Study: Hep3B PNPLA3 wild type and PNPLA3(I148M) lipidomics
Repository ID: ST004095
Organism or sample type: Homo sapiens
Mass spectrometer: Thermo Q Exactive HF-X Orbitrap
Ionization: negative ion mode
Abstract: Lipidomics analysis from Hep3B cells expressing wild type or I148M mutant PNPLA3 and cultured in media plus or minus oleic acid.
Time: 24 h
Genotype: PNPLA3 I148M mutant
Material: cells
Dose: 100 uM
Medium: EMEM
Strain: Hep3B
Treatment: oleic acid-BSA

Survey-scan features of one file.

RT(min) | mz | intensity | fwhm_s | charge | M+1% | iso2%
11.77 | 849.6183 | 5.9e4 | 9 | - | - | -
11.79 | 801.6147 | 2.0e5 | 12 | - | - | -
11.79 | 736.5828 | 9.5e4 | 42 | - | - | -
11.79 | 883.6419 | 5.7e4 | 10 | - | - | -
11.79 | 211.0972 | 4.6e4 | 8 | - | - | -
11.79 | 227.0921 | 4.6e4 | 8 | - | - | -
11.80 | 1550.2122 | 3.1e5 | 9 | - | - | -
11.80 | 1543.1654 | 2.2e5 | 12 | 1 | 89 | 59
11.80 | 797.5178 | 2.0e5 | 11 | - | - | -
11.80 | 934.5837 | 1.3e5 | 12 | - | - | -
11.80 | 676.4927 | 1.1e5 | 5 | - | - | -
11.80 | 1494.1332 | 8.1e4 | 8 | - | - | -
11.80 | 798.0405 | 7.3e4 | 4 | - | - | -
11.80 | 860.5518 | 7.0e4 | 6 | - | - | -
11.80 | 1122.7159 | 6.0e4 | 10 | - | - | -
11.80 | 780.5328 | 4.4e4 | 6 | - | - | -
11.80 | 299.2593 | 3.9e4 | 11 | - | - | -
11.82 | 582.5103 | 2.6e5 | 7 | 1 | 35 | -
11.82 | 904.6082 | 1.3e5 | 15 | 1 | 77 | -
11.82 | 216.8793 | 5.1e4 | 18 | - | - | -
11.82 | 828.1337 | 3.7e4 | 4 | - | - | -
11.83 | 650.4976 | 1.5e5 | 11 | 1 | 44 | -
11.83 | 862.5978 | 9.1e4 | 28 | - | - | -
11.83 | 1050.6964 | 8.1e4 | 6 | - | - | -
11.83 | 899.5670 | 7.2e4 | 7 | - | - | -
11.83 | 921.5696 | 6.1e4 | 4 | - | - | -
11.83 | 921.5213 | 4.5e4 | 6 | - | - | -
11.84 | 1574.1317 | 9.8e4 | 17 | 1 | 88 | -
11.84 | 239.0595 | 5.5e4 | 9 | - | - | -
11.86 | 708.5462 | 2.4e5 | 7 | - | - | -
11.86 | 851.5644 | 9.8e4 | 31 | - | - | -
11.86 | 223.0281 | 8.4e4 | 6 | - | - | -
11.86 | 1493.1284 | 8.3e4 | 15 | - | - | -
11.86 | 741.4882 | 6.8e4 | 5 | - | - | -
11.86 | 1123.7195 | 4.8e4 | 4 | - | - | -
11.88 | 1099.2718 | 1.0e5 | 11 | - | - | -
11.88 | 1613.1559 | 6.7e4 | 14 | - | - | -
11.88 | 863.6009 | 5.6e4 | 6 | - | - | -
11.88 | 1601.1467 | 5.0e4 | 8 | - | - | -
11.89 | 1100.2723 | 1.3e5 | 11 | 1 | 84 | 62
11.89 | 926.5354 | 9.3e4 | 23 | - | - | -
11.89 | 812.5797 | 8.4e4 | 18 | - | - | -
11.89 | 876.4986 | 8.1e4 | 11 | - | - | -
11.89 | 798.0284 | 7.4e4 | 5 | - | - | -
11.89 | 203.0597 | 6.7e4 | 45 | - | - | -
11.89 | 796.6419 | 6.0e4 | 8 | - | - | -
11.89 | 770.5711 | 5.8e4 | 11 | - | - | -
11.89 | 511.4735 | 3.8e4 | 17 | - | - | -
11.90 | 875.5676 | 1.7e5 | 6 | - | - | -
11.90 | 849.5501 | 1.6e5 | 6 | - | - | -
11.90 | 1517.1374 | 9.6e4 | 19 | 1 | 75 | 95
11.90 | 1562.1278 | 7.4e4 | 12 | - | - | -
11.92 | 851.6289 | 1.0e5 | 14 | 1 | 70 | 53
11.92 | 1600.1488 | 4.8e4 | 15 | - | - | -
11.93 | 913.5804 | 1.8e5 | 8 | - | - | -
11.93 | 1549.1096 | 7.8e4 | 7 | - | - | -
11.93 | 673.5015 | 7.0e4 | 8 | - | - | -
11.95 | 922.5792 | 2.6e5 | 19 | 1 | 46 | -
11.95 | 1512.0985 | 7.9e4 | 17 | - | - | -
11.95 | 869.5543 | 7.5e4 | 6 | - | - | -
11.95 | 1510.0867 | 5.2e4 | 9 | 1 | 84 | -
11.95 | 764.1404 | 4.7e4 | 3 | - | - | -
11.95 | 727.6002 | 4.4e4 | 14 | - | - | -
11.96 | 884.5642 | 3.1e5 | 30 | - | - | -
11.96 | 756.5553 | 1.6e5 | 12 | 1 | 59 | -
11.96 | 955.5531 | 1.5e5 | 6 | 1 | 49 | -
11.96 | 900.4988 | 9.1e4 | 8 | 1 | 63 | -
11.96 | 294.1793 | 5.7e4 | 30 | - | - | -
11.98 | 911.5659 | 2.8e5 | 6 | 1 | 49 | -
11.98 | 894.4812 | 1.2e5 | 8 | - | - | -
11.98 | 764.6065 | 1.2e5 | 5 | - | - | -
11.98 | 1536.1089 | 8.9e4 | 18 | 1 | 109 | -
11.98 | 1576.1349 | 7.4e4 | 22 | - | - | -
11.98 | 886.5677 | 7.3e4 | 8 | - | - | -
11.98 | 770.4960 | 6.8e4 | 10 | - | - | -
11.98 | 990.5677 | 5.5e4 | 8 | - | - | -
11.98 | 555.4982 | 3.8e4 | 17 | - | - | -
11.98 | 527.3382 | 3.7e4 | 8 | - | - | -
11.99 | 1532.0667 | 7.6e4 | 5 | - | - | -
11.99 | 239.0922 | 6.2e4 | 47 | - | - | -
11.99 | 705.5207 | 5.5e4 | 11 | - | - | -
11.99 | 772.7635 | 5.2e4 | 7 | - | - | -
11.99 | 482.4665 | 4.8e4 | 13 | - | - | -
11.99 | 681.6157 | 4.0e4 | 9 | - | - | -
12.01 | 1534.0830 | 9.6e4 | 7 | 1 | 62 | -
12.01 | 1513.1031 | 7.7e4 | 10 | - | - | -
12.01 | 1550.1138 | 7.2e4 | 9 | - | - | -
12.01 | 820.5879 | 5.1e4 | 8 | - | - | -
12.01 | 499.4356 | 4.8e4 | 5 | - | - | -
12.02 | 902.5145 | 1.9e5 | 8 | 1 | 44 | -
12.02 | 885.5667 | 1.8e5 | 13 | - | - | -
12.02 | 896.4971 | 1.1e5 | 8 | 1 | 61 | -
12.02 | 736.5506 | 1.1e5 | 18 | - | - | -
12.02 | 1538.1133 | 1.0e5 | 13 | 1 | 97 | -
12.02 | 761.5529 | 9.6e4 | 7 | - | - | -
12.02 | 311.2227 | 4.2e4 | 5 | - | - | -
12.02 | 859.4885 | 4.0e4 | 4 | - | - | -
12.04 | 837.5854 | 2.1e5 | 17 | 1 | 34 | -
12.04 | 762.6000 | 1.8e5 | 34 | - | - | -
12.04 | 868.5993 | 8.5e4 | 26 | - | - | -
12.04 | 766.1511 | 6.7e4 | 7 | - | - | -
12.04 | 509.4940 | 6.5e4 | 36 | - | - | -
12.04 | 970.4998 | 6.3e4 | 5 | - | - | -
12.04 | 946.5356 | 6.3e4 | 8 | - | - | -
12.04 | 774.6392 | 5.6e4 | 5 | - | - | -
12.04 | 482.3357 | 5.6e4 | 20 | - | - | -
12.04 | 760.3901 | 5.3e4 | 9 | - | - | -
12.04 | 934.5826 | 5.2e4 | 17 | - | - | -
12.04 | 798.5208 | 5.1e4 | 7 | - | - | -
12.04 | 848.5437 | 4.6e4 | 17 | - | - | -
12.04 | 766.9441 | 4.4e4 | 6 | - | - | -
12.05 | 527.4668 | 7.0e4 | 36 | - | - | -
12.05 | 864.5002 | 6.6e4 | 12 | - | - | -
12.05 | 297.2434 | 5.1e4 | 10 | - | - | -
12.06 | 796.5118 | 3.5e5 | 10 | - | - | -
12.06 | 825.6344 | 2.8e5 | 10 | 1 | 53 | -
12.06 | 858.4843 | 8.4e4 | 8 | - | - | -
12.06 | 719.5868 | 8.3e4 | 27 | - | - | -
12.06 | 1498.0795 | 5.6e4 | 7 | - | - | -
12.08 | 836.5822 | 3.4e5 | 20 | - | - | -
12.08 | 757.6468 | 3.1e5 | 10 | 1 | 59 | 18
12.08 | 566.5155 | 1.5e5 | 6 | - | - | -
12.08 | 221.1544 | 6.2e4 | 25 | - | - | -
12.08 | 608.5062 | 5.7e4 | 5 | - | - | -
12.08 | 1524.0979 | 5.5e4 | 7 | - | - | -
12.08 | 297.1622 | 5.4e4 | 17 | - | - | -
12.08 | 211.0972 | 5.3e4 | 24 | - | - | -
12.08 | 758.5697 | 5.1e4 | 4 | - | - | -
12.08 | 584.5436 | 4.7e4 | 3 | - | - | -
12.09 | 668.5476 | 2.3e5 | 9 | 1 | 52 | -
12.09 | 473.2825 | 1.4e5 | 24 | 1 | 34 | -
12.09 | 582.2562 | 9.8e4 | 8 | - | - | -
12.09 | 578.4352 | 7.2e4 | 5 | - | - | -
12.09 | 586.6284 | 7.1e4 | 6 | - | - | -
12.09 | 908.5644 | 7.0e4 | 13 | - | - | -
12.09 | 621.5209 | 5.5e4 | 8 | - | - | -
12.09 | 295.2277 | 4.5e4 | 19 | - | - | -
12.11 | 846.5278 | 1.2e5 | 10 | - | - | -
12.11 | 582.7781 | 8.4e4 | 6 | - | - | -
12.11 | 934.6475 | 6.8e4 | 5 | - | - | -
12.11 | 752.1487 | 5.6e4 | 5 | - | - | -
12.11 | 650.8116 | 5.3e4 | 6 | - | - | -
12.11 | 302.8319 | 5.0e4 | 14 | - | - | -
12.11 | 462.3222 | 4.3e4 | 24 | - | - | -
12.11 | 243.1600 | 4.0e4 | 18 | - | - | -
12.12 | 696.4881 | 1.7e5 | 8 | 1 | 45 | -
12.12 | 882.4817 | 1.2e5 | 4 | 1 | 50 | -
12.12 | 888.4982 | 1.1e5 | 8 | 1 | 62 | -
12.12 | 702.5870 | 8.4e4 | 8 | - | - | -
12.12 | 956.4869 | 5.7e4 | 5 | - | - | -
12.12 | 269.2124 | 4.2e4 | 17 | - | - | -
12.14 | 760.5510 | 2.1e5 | 29 | - | - | -
12.14 | 672.4978 | 1.8e5 | 9 | 1 | 32 | -
12.14 | 816.5089 | 1.1e5 | 7 | - | - | -
12.14 | 816.5206 | 9.7e4 | 6 | 1 | 43 | -
12.14 | 737.6779 | 8.9e4 | 8 | - | - | -
12.14 | 839.5632 | 8.9e4 | 12 | - | - | -
12.14 | 861.5499 | 8.3e4 | 8 | - | - | -
12.14 | 650.1961 | 4.8e4 | 6 | - | - | -
12.14 | 884.5081 | 4.4e4 | 9 | - | - | -
12.15 | 735.5191 | 8.4e4 | 4 | - | - | -
12.15 | 468.4504 | 6.4e4 | 35 | - | - | -
12.15 | 859.5896 | 5.9e4 | 12 | - | - | -
12.15 | 271.2280 | 4.5e4 | 16 | - | - | -
12.15 | 829.5337 | 4.3e4 | 6 | - | - | -
12.17 | 1122.7158 | 2.0e5 | 6 | 1 | 64 | 28
12.17 | 570.5102 | 1.6e5 | 6 | 1 | 29 | -
12.17 | 805.6652 | 9.4e4 | 9 | 1 | 57 | -
12.17 | 359.0709 | 4.2e4 | 15 | - | - | -
12.17 | 484.4450 | 4.0e4 | 8 | - | - | -
12.18 | 800.5468 | 2.6e5 | 19 | - | - | -
12.18 | 304.9141 | 6.1e4 | 27 | - | - | -
12.18 | 841.6249 | 4.5e4 | 7 | - | - | -
12.19 | 763.6010 | 2.4e5 | 18 | 1 | 42 | -
12.19 | 638.4981 | 9.9e4 | 7 | - | - | -
12.19 | 862.5584 | 9.7e4 | 11 | - | - | -
12.21 | 815.6044 | 2.7e5 | 35 | - | - | -
12.21 | 952.5508 | 6.8e4 | 33 | - | - | -
12.21 | 880.5311 | 6.5e4 | 7 | 1 | 54 | -
12.21 | 795.5869 | 5.9e4 | 16 | - | - | -
12.21 | 844.5327 | 5.1e4 | 13 | - | - | -
12.21 | 664.5141 | 3.8e4 | 8 | - | - | -
12.22 | 777.6341 | 2.3e5 | 65 | - | - | -
12.22 | 930.6230 | 6.9e4 | 15 | 1 | 62 | -
12.22 | 896.4980 | 5.4e4 | 8 | 1 | 78 | -
12.22 | 316.9477 | 4.8e4 | 19 | - | - | -
12.22 | 684.5571 | 4.2e4 | 8 | - | - | -
12.24 | 248.9727 | 2.2e5 | 63 | - | - | -
12.24 | 249.9779 | 1.2e5 | 51 | - | - | -
12.24 | 970.5002 | 5.5e4 | 9 | - | - | -
12.24 | 232.9864 | 5.0e4 | 12 | - | - | -
12.24 | 228.9055 | 4.6e4 | 13 | - | - | -
12.24 | 774.6380 | 4.3e4 | 9 | - | - | -
12.25 | 242.9433 | 2.0e5 | 30 | - | - | -
12.25 | 329.0326 | 1.3e5 | 16 | - | - | -
12.25 | 430.0691 | 4.1e4 | 11 | - | - | -
12.27 | 271.0160 | 1.2e5 | 14 | - | - | -
12.29 | 226.9781 | 3.0e5 | 15 | - | - | -
12.29 | 299.9189 | 1.3e5 | 19 | - | - | -
12.29 | 241.9960 | 6.8e4 | 12 | - | - | -
